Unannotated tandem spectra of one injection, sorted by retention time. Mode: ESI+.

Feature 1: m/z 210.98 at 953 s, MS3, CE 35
> 125.922/198
> 167.261/85
> 183.065/1000

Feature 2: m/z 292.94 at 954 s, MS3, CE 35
> 86.058/22
> 228.116/22
> 243.045/32
> 261.160/353
> 270.060/974
> 275.126/86
> 278.611/167
> 284.012/1000
> 284.755/97

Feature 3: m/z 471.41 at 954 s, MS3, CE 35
> 244.082/38
> 327.003/70
> 339.372/44
> 343.186/50
> 408.291/53
> 435.408/215
> 436.337/330
> 443.432/102
> 453.297/1000
> 454.362/648

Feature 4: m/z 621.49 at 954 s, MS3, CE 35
> 217.173/263
> 259.196/367
> 282.165/259
> 298.363/245
> 328.212/354
> 345.840/370
> 346.462/558
> 474.241/1000
> 603.606/531
> 604.331/358

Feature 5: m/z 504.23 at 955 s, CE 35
> 147.037/149
> 243.105/56
> 244.999/328
> 260.119/617
> 313.238/33
> 329.992/87
> 358.060/1000
> 468.175/48
> 469.283/71
> 486.248/289

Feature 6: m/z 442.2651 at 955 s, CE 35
> 213.094/45
> 230.087/1000

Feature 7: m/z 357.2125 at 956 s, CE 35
> 129.962/69
> 146.980/168
> 183.081/117
> 211.051/462
> 227.175/25
> 244.073/1000
> 258.897/23
> 339.182/31
> 340.300/101
> 347.921/42

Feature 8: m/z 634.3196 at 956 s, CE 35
> 260.130/120
> 278.151/224
> 357.225/223
> 406.310/328
> 467.300/258
> 468.415/210
> 485.453/1000
> 519.346/405
> 615.997/131
> 617.480/248

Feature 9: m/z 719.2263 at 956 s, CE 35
> 346.137/274
> 444.199/121
> 474.302/583
> 572.117/202
> 603.257/206
> 620.847/185
> 621.466/1000
> 684.297/199
> 701.474/227
> 702.203/126

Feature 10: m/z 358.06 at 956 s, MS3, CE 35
> 245.048/1000
> 298.230/101
> 312.968/73
> 322.133/21
> 329.899/268
> 340.208/129

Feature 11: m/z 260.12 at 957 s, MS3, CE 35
> 129.946/76
> 131.132/20
> 146.944/798
> 224.961/83
> 226.026/26
> 242.137/159
> 243.196/1000

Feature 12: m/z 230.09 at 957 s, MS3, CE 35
> 69.884/58
> 115.892/56
> 132.977/295
> 184.053/20
> 195.247/23
> 211.953/95
> 213.161/1000

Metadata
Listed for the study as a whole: food metagenome, blank sample
Acquired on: LTQ-FT (Thermo Fisher Scientific)
Sample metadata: organism: food metagenome; food: Cheeses (processed)
Title: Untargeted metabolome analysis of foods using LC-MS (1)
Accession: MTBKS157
